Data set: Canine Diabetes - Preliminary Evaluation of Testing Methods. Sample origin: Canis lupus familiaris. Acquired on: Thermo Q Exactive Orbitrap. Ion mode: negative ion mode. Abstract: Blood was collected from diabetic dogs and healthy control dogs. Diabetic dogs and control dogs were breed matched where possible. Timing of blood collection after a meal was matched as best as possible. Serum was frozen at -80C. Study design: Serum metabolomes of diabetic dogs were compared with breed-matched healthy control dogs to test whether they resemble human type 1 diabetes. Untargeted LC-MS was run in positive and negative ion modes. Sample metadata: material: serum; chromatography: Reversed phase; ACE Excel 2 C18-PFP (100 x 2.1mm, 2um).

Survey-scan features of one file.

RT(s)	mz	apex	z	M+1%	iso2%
1014	162.982	1.7e5	-	-	-
1014	208.825	8.3e4	-	-	-
1014	174.887	2.8e5	-	-	-
1014	163.897	1.2e5	-	-	-
1015	328.904	8.6e4	-	-	-
1015	89.024	1.0e5	-	-	-
1015	113.926	8.4e4	-	-	-
1015	164.839	8.4e4	-	-	-
1015	194.924	4.0e5	-	-	-
1016	92.007	2.2e5	-	-	-
1016	138.890	1.4e5	-	-	-
1016	102.957	3.5e5	-	-	-
1016	148.919	3.8e5	-	-	-
1017	116.895	1.6e5	-	-	-
1018	832.603	4.1e5	-	-	-
1018	118.923	2.1e5	-	-	-
1018	113.989	1.8e5	-	-	-
1018	122.000	1.1e5	-	-	-
1018	820.563	9.0e4	-	-	-
1018	162.843	7.7e4	-	-	-
1019	553.131	1.2e5	-	-	-
1019	851.563	1.1e5	1	39	8
1019	176.843	1.1e5	-	-	-
1019	158.941	8.2e4	-	-	-
1019	184.897	8.1e4	-	-	-
1019	128.881	7.3e4	-	-	-
1019	119.947	1.5e5	-	-	-
1019	178.842	1.1e5	-	-	-
1019	99.925	3.4e5	-	-	-
1019	182.900	1.3e5	-	-	-
1019	112.999	1.2e5	-	-	-
1020	146.966	2.0e5	-	-	-
1020	104.954	1.3e5	-	-	-
1020	260.916	1.9e5	-	-	-
1020	248.960	1.1e5	-	-	-
1020	129.976	2.1e5	-	-	-
1020	850.561	1.8e5	-	-	-
1020	898.579	1.1e5	-	-	-
1021	124.052	6.2e5	-	-	-
1021	129.033	5.8e5	-	-	-
1021	97.040	3.4e5	-	-	-
1021	94.041	3.1e5	-	-	-
1021	148.063	1.7e5	-	-	-
1021	162.043	1.6e5	-	-	-
1021	126.031	1.5e5	-	-	-
1021	151.026	1.2e5	-	-	-
1021	151.062	1.0e5	-	-	-
1021	164.058	8.0e4	-	-	-
1021	201.089	7.2e4	-	-	-
1021	108.056	6.3e5	1	6	2
1021	136.051	5.8e5	-	-	-
1021	109.028	5.3e5	-	-	-
1021	160.063	5.1e5	1	7	7
1021	188.058	4.7e5	-	-	-
1021	165.042	4.0e5	-	-	-
1021	163.062	3.6e5	-	-	-
1021	146.023	3.2e5	-	-	-
1021	80.025	3.2e5	-	-	-
1021	94.004	2.9e5	-	-	-
1021	211.074	2.8e5	-	-	-
1021	199.074	2.8e5	-	-	-
1021	176.058	2.3e5	-	-	-
1021	135.068	2.3e5	-	-	-
1021	171.043	2.1e5	-	-	-
1021	123.044	1.9e5	-	-	-
1021	198.078	1.9e5	-	-	-
1021	84.022	1.7e5	-	-	-
1021	164.034	1.6e5	-	-	-
1021	140.047	1.5e5	-	-	-
1021	202.073	1.2e5	-	-	-
1021	179.057	1.2e5	-	-	-
1021	213.053	1.2e5	-	-	-
1021	148.027	1.1e5	-	-	-
1021	173.035	1.1e5	-	-	-
1021	152.046	1.1e5	-	-	-
1021	113.036	1.0e5	-	-	-
1021	215.069	1.0e5	-	-	-
1021	162.031	1.0e5	-	-	-
1021	187.074	9.3e4	-	-	-
1021	190.073	9.2e4	-	-	-
1021	224.069	7.9e4	-	-	-
1021	236.069	7.7e4	-	-	-
1022	174.078	2.8e5	-	-	-
1022	148.039	2.6e5	-	-	-
1022	185.058	2.6e5	-	-	-
1022	209.058	2.2e5	-	-	-
1022	173.071	2.0e5	-	-	-
1022	200.058	1.7e5	-	-	-
1022	177.042	1.3e5	-	-	-
1022	210.066	1.2e5	-	-	-
1022	213.089	1.1e5	-	-	-
1022	198.066	1.1e5	-	-	-
1022	81.045	1.0e5	-	-	-
1022	136.039	9.0e4	-	-	-
1022	185.035	7.3e4	-	-	-
1022	96.033	4.2e5	1	4	-
1022	183.042	3.5e5	-	-	-
1022	171.056	3.4e5	-	-	-
1022	186.078	3.4e5	-	-	-
1022	157.040	3.0e5	-	-	-
